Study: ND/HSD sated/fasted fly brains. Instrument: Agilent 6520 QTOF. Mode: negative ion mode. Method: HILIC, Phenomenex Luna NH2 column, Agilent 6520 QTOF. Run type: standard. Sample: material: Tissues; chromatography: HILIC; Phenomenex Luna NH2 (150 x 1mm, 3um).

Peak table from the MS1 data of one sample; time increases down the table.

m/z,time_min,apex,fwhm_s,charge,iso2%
554.814,18.88,7.7e2,23,-,-
551.818,18.88,7.6e2,23,-,-
459.831,18.88,5.5e2,15,-,-
655.795,18.90,6.1e2,6,-,-
640.782,18.90,5.3e2,20,-,-
198.955,18.91,8.2e2,9,-,-
166.024,18.91,7.6e2,5,-,-
614.784,18.91,6.6e2,22,-,-
478.844,18.91,6.1e2,5,-,-
380.908,18.93,8.4e2,16,-,-
223.030,18.93,6.6e2,4,-,-
289.915,18.95,5.6e2,6,-,-
596.812,18.96,6.8e2,4,-,-
956.979,18.98,9.4e2,14,-,-
691.985,18.98,7.6e2,14,-,-
196.921,19.00,7.5e2,6,-,-
476.856,19.01,1.2e3,6,-,-
466.961,19.01,1.2e3,9,1,22
98.968,19.01,6.5e2,5,-,-
171.156,19.01,6.0e2,4,-,-
352.956,19.01,5.4e2,8,-,-
414.893,19.03,1.3e3,4,-,-
136.041,19.03,1.3e3,6,-,-
422.966,19.03,1.2e3,5,-,-
421.974,19.03,6.0e2,4,-,-
138.955,19.03,6.0e2,4,-,-
395.972,19.05,9.7e2,7,-,-
139.048,19.05,9.4e2,4,-,-
430.851,19.05,7.8e2,7,-,-
500.943,19.05,7.8e2,5,-,-
192.920,19.05,7.4e2,7,-,-
143.125,19.05,6.9e2,6,-,-
283.284,19.05,5.8e2,6,-,-
137.953,19.05,5.8e2,6,-,-
77.056,19.05,5.3e2,6,-,-
380.923,19.06,7.5e2,6,-,-
388.984,19.06,7.3e2,12,-,-
430.943,19.06,7.3e2,6,-,-
441.888,19.06,6.0e2,8,-,-
358.891,19.08,7.2e2,14,-,-
294.908,19.10,1.3e3,7,-,-
319.989,19.11,1.2e3,6,-,-
157.132,19.11,1.1e3,6,-,-
354.867,19.11,7.7e2,5,-,-
143.115,19.11,7.6e2,9,-,-
552.833,19.11,6.5e2,6,-,-
336.041,19.11,6.0e2,7,-,-
473.857,19.13,1.3e3,11,-,-
577.949,19.15,7.5e2,6,1,-
524.974,19.15,7.0e2,8,-,-
77.048,19.15,6.5e2,6,-,-
152.939,19.15,6.1e2,6,-,-
307.008,19.16,1.1e3,6,-,-
499.979,19.16,9.6e2,8,-,-
270.889,19.16,9.6e2,10,-,-
612.792,19.16,9.3e2,8,-,-
176.056,19.16,6.7e2,6,-,-
654.931,19.16,5.8e2,6,-,-
580.824,19.16,5.3e2,15,-,-
656.793,19.18,9.9e2,34,-,-
594.971,19.18,8.7e2,7,-,-
455.843,19.18,7.6e2,5,-,-
414.980,19.18,6.6e2,6,-,-
351.010,19.18,6.3e2,12,-,-
488.961,19.18,5.5e2,13,-,-
517.856,19.20,1.2e3,12,-,-
428.984,19.20,1.1e3,7,-,-
413.873,19.20,7.7e2,7,-,-
353.864,19.20,6.6e2,7,-,-
257.929,19.21,1.3e3,13,-,-
137.938,19.21,9.0e2,27,-,-
442.871,19.21,8.6e2,23,-,-
577.823,19.21,8.1e2,28,-,-
380.977,19.21,6.5e2,8,-,-
285.103,19.21,5.3e2,6,-,-
174.059,19.21,5.2e2,17,-,-
339.904,19.23,7.5e2,7,-,-
283.266,19.25,8.3e2,42,-,-
580.811,19.25,6.6e2,27,-,-
435.083,19.25,5.3e2,29,-,-
176.983,19.26,1.1e3,4,-,-
499.842,19.26,6.9e2,10,-,-
313.056,19.26,6.6e2,11,-,-
582.828,19.26,5.8e2,13,-,-
115.077,19.26,5.7e2,15,-,-
428.879,19.28,1.1e3,9,-,-
427.879,19.28,8.6e2,9,-,-
240.006,19.28,6.1e2,10,-,-
233.045,19.28,6.0e2,9,-,-
410.866,19.28,5.7e2,12,-,-
388.967,19.28,5.3e2,10,-,-
349.903,19.30,1.2e3,7,-,-
334.869,19.30,1.1e3,7,-,-
253.915,19.30,8.6e2,7,-,-
138.941,19.30,8.6e2,34,-,-
486.850,19.30,7.7e2,10,-,-
118.944,19.30,7.2e2,9,-,-
332.895,19.30,6.2e2,7,-,-
434.866,19.30,6.0e2,8,-,-
176.046,19.31,1.0e3,16,-,-
